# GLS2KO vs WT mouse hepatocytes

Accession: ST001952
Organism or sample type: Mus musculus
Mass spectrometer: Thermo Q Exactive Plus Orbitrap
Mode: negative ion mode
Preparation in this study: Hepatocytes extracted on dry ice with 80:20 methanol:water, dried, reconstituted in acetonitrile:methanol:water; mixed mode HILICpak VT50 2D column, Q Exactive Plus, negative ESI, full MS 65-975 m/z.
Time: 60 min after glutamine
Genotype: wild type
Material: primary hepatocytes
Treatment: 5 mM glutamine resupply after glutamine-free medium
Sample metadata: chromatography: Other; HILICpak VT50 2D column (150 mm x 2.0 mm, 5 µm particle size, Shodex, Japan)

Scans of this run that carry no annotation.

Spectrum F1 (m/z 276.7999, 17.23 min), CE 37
|mz|rel_int|
|---:|---:|
|126.9054|1000|
|276.8001|824|

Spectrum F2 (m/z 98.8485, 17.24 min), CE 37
|mz|rel_int|
|---:|---:|
|82.9544|1000|

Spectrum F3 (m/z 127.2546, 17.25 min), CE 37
|mz|rel_int|
|---:|---:|
|126.9054|1000|
|127.0495|5|

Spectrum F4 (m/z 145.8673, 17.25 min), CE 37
|mz|rel_int|
|---:|---:|
|102.0563|1000|
|128.0357|461|

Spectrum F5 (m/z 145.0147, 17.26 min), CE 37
|mz|rel_int|
|---:|---:|
|72.0739|1000|
|90.9811|439|
|140.8518|463|

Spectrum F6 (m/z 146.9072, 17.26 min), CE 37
|mz|rel_int|
|---:|---:|
|102.0564|254|
|103.0597|1000|
|129.0393|549|

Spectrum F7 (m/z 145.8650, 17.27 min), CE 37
|mz|rel_int|
|---:|---:|
|102.0563|1000|
|128.0357|418|

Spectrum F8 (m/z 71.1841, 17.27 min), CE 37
|mz|rel_int|
|---:|---:|
|51.7962|911|
|56.5551|900|
|67.5034|1000|

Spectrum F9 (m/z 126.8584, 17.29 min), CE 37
|mz|rel_int|
|---:|---:|
|126.9055|1000|
|127.0520|6|

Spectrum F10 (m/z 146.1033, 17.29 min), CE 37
|mz|rel_int|
|---:|---:|
|102.0563|1000|
|128.0357|405|

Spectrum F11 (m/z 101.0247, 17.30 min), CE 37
|mz|rel_int|
|---:|---:|
|84.9515|1000|

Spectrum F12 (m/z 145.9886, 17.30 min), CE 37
|mz|rel_int|
|---:|---:|
|102.0564|1000|
|128.0357|439|

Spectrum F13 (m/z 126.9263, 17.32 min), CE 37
|mz|rel_int|
|---:|---:|
|126.9054|1000|
|127.0494|9|

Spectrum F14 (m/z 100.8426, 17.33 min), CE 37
|mz|rel_int|
|---:|---:|
|84.9514|1000|

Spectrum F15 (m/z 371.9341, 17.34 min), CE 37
|mz|rel_int|
|---:|---:|
|126.9054|1000|

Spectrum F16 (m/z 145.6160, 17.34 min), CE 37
|mz|rel_int|
|---:|---:|
|102.0564|1000|
|128.0357|321|

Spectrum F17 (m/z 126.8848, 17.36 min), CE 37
|mz|rel_int|
|---:|---:|
|126.9054|1000|
|127.0490|8|

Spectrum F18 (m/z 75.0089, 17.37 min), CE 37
|mz|rel_int|
|---:|---:|
|72.9933|77|
|75.0090|1000|

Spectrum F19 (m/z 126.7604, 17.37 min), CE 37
|mz|rel_int|
|---:|---:|
|126.9054|1000|
|127.0517|8|

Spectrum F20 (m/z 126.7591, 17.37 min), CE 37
|mz|rel_int|
|---:|---:|
|126.9054|1000|
|127.0519|10|

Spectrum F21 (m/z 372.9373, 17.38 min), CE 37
|mz|rel_int|
|---:|---:|
|126.9054|1000|

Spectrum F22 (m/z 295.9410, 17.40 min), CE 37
|mz|rel_int|
|---:|---:|
|126.9055|1000|
|146.0467|48|
|295.9413|46|

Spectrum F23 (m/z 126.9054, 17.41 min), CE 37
|mz|rel_int|
|---:|---:|
|126.9054|1000|

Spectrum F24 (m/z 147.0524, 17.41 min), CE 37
|mz|rel_int|
|---:|---:|
|102.0564|245|
|103.0597|1000|
|129.0393|538|
|147.0500|262|

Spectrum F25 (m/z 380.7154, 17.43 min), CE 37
|mz|rel_int|
|---:|---:|
|126.9053|1000|
|380.7160|135|

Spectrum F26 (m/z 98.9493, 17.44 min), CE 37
|mz|rel_int|
|---:|---:|
|71.0517|9|
|82.9544|44|
|98.9494|1000|

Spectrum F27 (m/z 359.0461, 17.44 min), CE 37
|mz|rel_int|
|---:|---:|
|100.0407|283|
|140.0336|43|
|168.0284|865|
|359.0466|1000|

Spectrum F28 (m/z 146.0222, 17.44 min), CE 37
|mz|rel_int|
|---:|---:|
|102.0564|1000|
|128.0358|427|

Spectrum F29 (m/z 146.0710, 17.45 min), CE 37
|mz|rel_int|
|---:|---:|
|102.0563|1000|
|128.0358|410|

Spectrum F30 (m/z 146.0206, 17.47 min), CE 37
|mz|rel_int|
|---:|---:|
|102.0564|1000|
|128.0357|374|

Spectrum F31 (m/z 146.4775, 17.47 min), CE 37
|mz|rel_int|
|---:|---:|
|102.0563|1000|
|128.0357|425|

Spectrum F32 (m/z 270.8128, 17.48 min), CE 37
|mz|rel_int|
|---:|---:|
|126.9053|1000|

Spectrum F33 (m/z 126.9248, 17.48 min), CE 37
|mz|rel_int|
|---:|---:|
|126.9054|1000|
|127.0499|10|

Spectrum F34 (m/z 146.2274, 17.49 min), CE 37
|mz|rel_int|
|---:|---:|
|102.0563|1000|
|128.0358|401|

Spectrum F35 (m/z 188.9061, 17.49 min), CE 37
|mz|rel_int|
|---:|---:|
|50.3409|706|
|84.4436|673|
|100.3552|665|
|126.9055|1000|
|178.6934|639|

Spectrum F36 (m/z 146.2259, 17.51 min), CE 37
|mz|rel_int|
|---:|---:|
|102.0563|1000|
|128.0357|393|

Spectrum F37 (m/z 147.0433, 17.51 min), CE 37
|mz|rel_int|
|---:|---:|
|102.0564|309|
|103.0597|1000|
|129.0394|545|

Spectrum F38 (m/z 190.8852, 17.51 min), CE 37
|mz|rel_int|
|---:|---:|
|111.0090|52|
|133.9039|11|
|174.8903|214|
|190.8854|1000|

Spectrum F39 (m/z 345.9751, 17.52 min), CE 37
|mz|rel_int|
|---:|---:|
|56.7780|58|
|63.4004|59|
|67.4197|62|
|69.2489|55|
|69.8754|56|
|70.5942|649|
|70.6421|52|
|97.3820|180|
|100.9464|1000|
|140.3358|65|
|145.7231|62|
|289.9630|58|

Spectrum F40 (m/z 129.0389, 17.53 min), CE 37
|mz|rel_int|
|---:|---:|
|72.2930|44|
|72.9509|70|
|74.8705|38|
|85.0299|98|
|86.6183|42|
|107.1827|42|
|129.0394|1000|

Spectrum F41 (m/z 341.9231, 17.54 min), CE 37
|mz|rel_int|
|---:|---:|
|126.9054|1000|

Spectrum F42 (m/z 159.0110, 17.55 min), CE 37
|mz|rel_int|
|---:|---:|
|56.9925|25|
|66.8964|26|
|101.0055|612|
|159.0111|1000|

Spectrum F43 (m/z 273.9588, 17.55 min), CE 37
|mz|rel_int|
|---:|---:|
|58.4400|228|
|71.0584|1000|
|71.0625|538|
|78.4021|258|
|186.6901|284|
|252.2097|244|

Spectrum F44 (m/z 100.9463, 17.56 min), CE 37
|mz|rel_int|
|---:|---:|
|84.9515|45|
|100.9464|1000|

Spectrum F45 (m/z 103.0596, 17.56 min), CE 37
|mz|rel_int|
|---:|---:|
|59.0139|1000|
|71.7496|70|
|72.7406|114|
|85.8045|77|
|103.0598|482|

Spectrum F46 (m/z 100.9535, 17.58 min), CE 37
|mz|rel_int|
|---:|---:|
|84.9515|1000|

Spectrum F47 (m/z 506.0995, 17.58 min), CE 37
|mz|rel_int|
|---:|---:|
|77.0315|65|
|100.0406|100|
|168.0284|446|
|211.8027|62|
|234.1959|59|
|359.0468|1000|
|428.2062|68|

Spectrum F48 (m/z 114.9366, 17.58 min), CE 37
|mz|rel_int|
|---:|---:|
|71.0140|27|
|114.9367|1000|

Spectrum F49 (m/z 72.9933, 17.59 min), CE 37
|mz|rel_int|
|---:|---:|
|55.9234|211|
|72.9934|1000|

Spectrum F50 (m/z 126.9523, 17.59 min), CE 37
|mz|rel_int|
|---:|---:|
|126.9054|1000|
|127.0498|8|

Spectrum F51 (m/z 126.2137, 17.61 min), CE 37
|mz|rel_int|
|---:|---:|
|65.9969|201|
|76.0587|191|
|80.5664|194|
|86.4435|156|
|126.2165|1000|

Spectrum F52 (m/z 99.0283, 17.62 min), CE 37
|mz|rel_int|
|---:|---:|
|82.9544|1000|

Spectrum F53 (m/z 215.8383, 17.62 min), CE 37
|mz|rel_int|
|---:|---:|
|126.9054|591|
|215.8384|1000|

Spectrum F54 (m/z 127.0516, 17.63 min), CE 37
|mz|rel_int|
|---:|---:|
|126.9054|1000|

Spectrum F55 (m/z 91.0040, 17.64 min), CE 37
|mz|rel_int|
|---:|---:|
|56.2505|764|
|57.0233|1000|
|58.4647|864|
|83.1531|824|
|83.1909|920|
|85.6165|885|

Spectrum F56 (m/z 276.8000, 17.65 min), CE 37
|mz|rel_int|
|---:|---:|
|126.9054|1000|
|276.8002|777|

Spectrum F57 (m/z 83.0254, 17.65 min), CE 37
|mz|rel_int|
|---:|---:|
|53.4610|72|
|83.0254|1000|

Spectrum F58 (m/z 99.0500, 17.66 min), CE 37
|mz|rel_int|
|---:|---:|
|82.9545|1000|

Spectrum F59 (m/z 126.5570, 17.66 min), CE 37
|mz|rel_int|
|---:|---:|
|126.9054|1000|
|127.0496|7|

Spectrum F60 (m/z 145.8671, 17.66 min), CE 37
|mz|rel_int|
|---:|---:|
|102.0563|1000|
|128.0357|333|

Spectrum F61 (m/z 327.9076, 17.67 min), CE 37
|mz|rel_int|
|---:|---:|
|126.9054|1000|

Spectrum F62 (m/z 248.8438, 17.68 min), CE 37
|mz|rel_int|
|---:|---:|
|98.9493|1000|
|126.9056|104|
|248.8442|186|

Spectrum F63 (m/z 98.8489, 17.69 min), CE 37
|mz|rel_int|
|---:|---:|
|82.9544|1000|

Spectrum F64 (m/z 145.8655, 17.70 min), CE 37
|mz|rel_int|
|---:|---:|
|102.0564|1000|
|128.0357|428|

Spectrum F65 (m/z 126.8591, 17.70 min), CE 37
|mz|rel_int|
|---:|---:|
|126.9054|1000|
|127.0500|6|

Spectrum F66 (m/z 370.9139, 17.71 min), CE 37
|mz|rel_int|
|---:|---:|
|126.9055|1000|

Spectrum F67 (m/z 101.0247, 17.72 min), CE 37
|mz|rel_int|
|---:|---:|
|84.9514|1000|

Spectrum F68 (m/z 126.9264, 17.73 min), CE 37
|mz|rel_int|
|---:|---:|
|126.9054|1000|
|127.0494|6|

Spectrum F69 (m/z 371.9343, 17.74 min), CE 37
|mz|rel_int|
|---:|---:|
|126.9054|1000|

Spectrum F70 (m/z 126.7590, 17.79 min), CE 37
|mz|rel_int|
|---:|---:|
|126.9054|1000|

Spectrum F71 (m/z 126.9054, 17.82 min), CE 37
|mz|rel_int|
|---:|---:|
|126.9054|1000|

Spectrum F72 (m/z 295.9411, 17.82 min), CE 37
|mz|rel_int|
|---:|---:|
|126.9054|1000|
|146.0465|48|
|295.9413|46|

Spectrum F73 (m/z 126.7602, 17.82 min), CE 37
|mz|rel_int|
|---:|---:|
|126.9054|1000|
|127.0499|6|

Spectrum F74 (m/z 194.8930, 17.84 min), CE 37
|mz|rel_int|
|---:|---:|
|126.9055|1000|
